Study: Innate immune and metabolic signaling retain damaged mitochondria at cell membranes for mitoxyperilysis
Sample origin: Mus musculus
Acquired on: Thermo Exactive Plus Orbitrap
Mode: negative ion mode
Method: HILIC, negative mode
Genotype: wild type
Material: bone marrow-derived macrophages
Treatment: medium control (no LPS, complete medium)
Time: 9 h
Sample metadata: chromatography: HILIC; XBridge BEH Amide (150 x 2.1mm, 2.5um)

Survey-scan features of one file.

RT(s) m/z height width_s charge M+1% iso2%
206 201.9060 6.0e4 17 - - -
206 99.9257 4.4e4 25 - - -
206 233.0275 3.7e4 39 - - -
208 339.1997 5.1e4 35 1 20 -
211 62.9848 1.3e5 20 - - -
213 195.9532 8.8e4 67 - - -
213 325.1841 8.0e4 32 1 18 4
213 119.9469 7.4e4 22 - - -
216 297.0470 4.7e5 10 1 4 9
216 298.0465 7.5e4 7 - - -
216 61.9826 4.2e4 15 - - -
218 223.0283 5.6e5 10 1 3 8
218 224.0278 6.9e4 10 - - -
218 143.9914 6.7e4 30 - - -
221 301.1658 9.7e4 10 - - -
223 239.0594 3.3e5 12 1 5 9
223 648.3257 8.9e4 7 - - -
223 240.0590 4.8e4 12 - - -
226 165.0408 5.3e5 10 1 2 4
226 61.9748 4.0e4 17 - - -
226 166.0402 4.0e4 10 - - -
228 161.9136 5.8e5 59 - - -
228 443.2472 1.5e5 15 - - -
228 506.2426 1.0e5 7 1 26 -
228 416.0218 9.9e4 7 - - -
228 162.9137 5.1e4 22 1 13 -
228 156.0302 4.0e4 15 - - -
228 179.0349 3.8e4 42 1 9 -
231 313.0782 1.7e5 10 - - -
233 211.1339 7.8e5 10 1 11 -
233 62.9848 1.9e5 22 - - -
233 61.9827 5.8e4 12 - - -
233 167.1440 5.1e4 10 - - -
236 62.0006 5.5e4 22 - - -
236 61.9747 4.1e4 12 - - -
238 134.8946 1.6e5 54 - - -
238 136.8916 4.6e4 25 - - -
241 223.0283 7.2e5 12 1 4 9
241 240.0591 1.5e5 10 - - -
241 224.0278 7.1e4 12 - - -
241 275.0360 6.4e4 7 - - -
241 61.9749 5.4e4 10 - - -
241 62.0011 5.2e4 10 - - -
243 169.0870 7.0e4 10 - - -
243 61.9758 4.1e4 10 - - -
243 223.1338 4.0e4 10 - - -
246 239.1287 1.1e6 10 1 10 -
246 195.1389 3.3e5 10 1 14 -
246 437.2403 2.2e5 10 - - -
246 125.9002 1.8e5 101 - - -
246 61.9824 6.5e4 10 - - -
248 301.1658 9.7e4 10 - - -
248 361.1870 5.4e4 10 - - -
248 221.1544 5.1e4 12 - - -
253 193.0868 1.0e5 7 - - -
253 61.9822 9.4e4 15 - - -
253 61.9926 8.2e4 27 - - -
253 62.0007 6.5e4 12 - - -
253 61.9831 5.2e4 37 - - -
255 62.9920 7.7e4 44 - - -
255 62.0009 6.8e4 10 - - -
258 62.9848 3.5e5 25 - - -
258 126.9955 1.5e5 10 - - -
258 213.0437 1.3e5 32 - - -
258 61.9748 7.8e4 12 - - -
260 168.9893 1.6e5 350 - - -
260 62.0005 7.6e4 17 - - -
260 320.1348 5.7e4 17 - - -
260 126.9049 4.1e4 27 - - -
263 317.1353 4.5e5 7 - - -
263 125.8991 1.1e5 96 - - -
263 61.9750 8.7e4 10 - - -
263 231.9433 4.6e4 29 - - -
263 134.8647 3.7e4 39 - - -
265 63.9920 9.9e5 44 - - -
265 180.0336 5.3e5 17 1 5 3
265 61.9930 1.0e5 24 - - -
265 150.9209 4.1e4 44 - - -
268 62.9848 3.7e5 12 - - -
268 281.0591 1.8e5 15 2 29 -
268 165.0225 1.2e5 7 - - -
270 353.0488 8.7e5 12 1 21 5
270 153.9814 5.6e4 22 - - -
270 290.0825 4.2e4 10 - - -
270 61.9780 3.8e4 15 - - -
272 263.0228 5.3e5 10 - - -
272 256.0283 5.1e5 10 - - -
272 165.0227 3.4e5 7 - - -
272 202.0543 2.1e5 7 - - -
272 327.1632 7.0e4 7 - - -
272 155.0350 5.3e4 7 - - -
272 199.0433 3.7e4 12 - - -
275 188.0387 1.2e6 10 - - -
275 151.0401 6.3e5 10 1 6 -
275 155.0020 2.5e5 10 1 4 64
275 225.0618 1.1e5 17 - - -
275 151.0070 8.0e4 10 - - -
275 79.9569 7.3e4 20 - - -
277 165.0409 1.1e6 12 1 3 77
277 339.3268 6.7e5 10 1 21 -
277 149.0608 4.7e5 10 1 6 -
277 199.1704 4.7e5 12 1 9 -
277 325.3111 2.7e5 12 1 18 -
277 174.0230 1.7e5 7 - - -
277 241.2171 1.1e5 15 - - -
277 166.0404 9.0e4 12 - - -
277 149.0095 8.9e4 12 - - -
277 199.0166 7.3e4 17 - - -
277 239.2014 7.3e4 30 - - -
277 124.9715 6.7e4 40 - - -
277 309.2797 6.6e4 12 1 26 -
277 132.9698 4.5e4 10 - - -
277 169.0506 3.8e4 12 - - -
280 311.2954 4.6e5 10 1 19 -
280 217.1080 4.4e5 12 1 7 -
280 434.2370 3.9e5 10 1 21 -
280 136.9914 3.8e5 12 - - -
280 182.0459 3.6e5 12 1 7 -
280 249.1528 2.9e5 10 1 11 -
280 228.0699 1.4e5 10 - - -
280 200.0022 1.2e5 10 - - -
280 472.3464 1.1e5 10 - - -
280 197.1546 1.1e5 12 - - -
280 199.0281 9.2e4 20 - - -
280 297.2796 8.2e4 15 - - -
280 167.0019 7.1e4 12 - - -
280 127.0400 6.5e4 15 - - -
280 165.0193 6.5e4 17 - - -
280 483.1690 6.1e4 7 - - -
280 305.2483 4.6e4 15 - - -
280 138.0560 4.6e4 12 - - -
280 235.1008 4.1e4 7 - - -
282 152.9864 9.7e5 15 1 2 4
282 473.2178 7.7e5 10 1 27 -
282 449.1735 5.4e5 10 1 22 33
282 697.4710 2.5e5 12 1 48 11
282 303.2327 1.4e5 15 1 17 -
282 80.9649 1.2e5 15 - - -
282 410.2369 8.7e4 12 - - -
282 446.3308 5.9e4 10 - - -
282 83.0500 5.7e4 10 - - -
282 164.0175 5.2e4 10 - - -
282 221.0669 5.0e4 10 - - -
282 120.9601 3.7e4 15 - - -
285 281.2485 9.1e5 20 1 18 -
285 197.0489 4.7e5 15 1 6 8
285 197.0585 1.5e5 12 - - -
285 436.2526 4.5e4 12 - - -
285 412.2525 4.1e4 12 - - -
285 94.9904 4.0e4 12 - - -
285 195.0661 3.9e4 15 - - -
285 567.5362 3.9e4 15 - - -
287 269.2483 4.8e5 17 1 13 -
287 241.9962 3.2e5 20 2 20 -
287 213.0768 2.1e5 10 - - -
287 386.2369 1.9e5 10 1 23 -
287 242.9944 1.1e5 20 2 21 -
287 155.1441 9.3e4 10 - - -
287 173.0141 7.9e4 12 - - -
287 279.2328 7.5e4 20 1 16 -
287 374.2370 6.7e4 10 1 16 -
287 669.4380 6.6e4 7 1 32 -
287 267.2325 6.1e4 20 1 23 -
287 183.0332 5.7e4 25 - - -
287 175.0111 4.9e4 12 - - -
287 376.2525 4.8e4 10 - - -
287 139.9989 4.8e4 22 - - -
287 135.0452 4.0e4 22 - - -
287 169.0870 3.8e4 12 - - -
290 360.2214 7.2e5 10 1 17 -
290 121.0295 5.0e5 15 1 5 -
290 140.9863 3.5e5 17 - - -
290 116.9342 3.4e5 282 - - -
290 215.9991 2.3e5 17 2 15 -
290 138.0197 1.3e5 22 - - -
290 112.9856 1.2e5 27 - - -
290 200.9863 1.1e5 27 - - -
290 182.9885 9.3e4 20 - - -
290 129.0305 9.1e4 7 - - -
290 233.0276 6.4e4 30 1 13 -
290 319.2407 3.8e4 20 1 29 30
292 137.0244 9.7e5 20 1 6 -
292 193.0903 2.7e5 10 1 9 -
292 539.5035 6.5e4 15 1 35 -
292 287.1052 4.5e4 10 - - -
295 155.0463 5.0e5 10 - - -
295 253.2172 3.7e5 17 1 15 -
295 229.0386 3.5e5 15 1 7 5
295 146.9660 3.0e5 20 - - -
295 334.2056 2.2e5 12 1 17 -
295 215.0513 9.8e4 32 1 13 -
295 161.9136 8.8e4 15 - - -
295 327.2328 7.0e4 20 1 29 -
295 325.1422 7.0e4 15 1 13 27
295 291.2093 4.5e4 17 - - -
297 241.2172 3.1e5 17 1 15 -
297 185.0125 1.8e5 15 - - -
297 511.4725 1.1e5 17 1 38 -
297 426.2342 6.4e4 20 - - -
297 158.8709 5.1e4 20 - - -
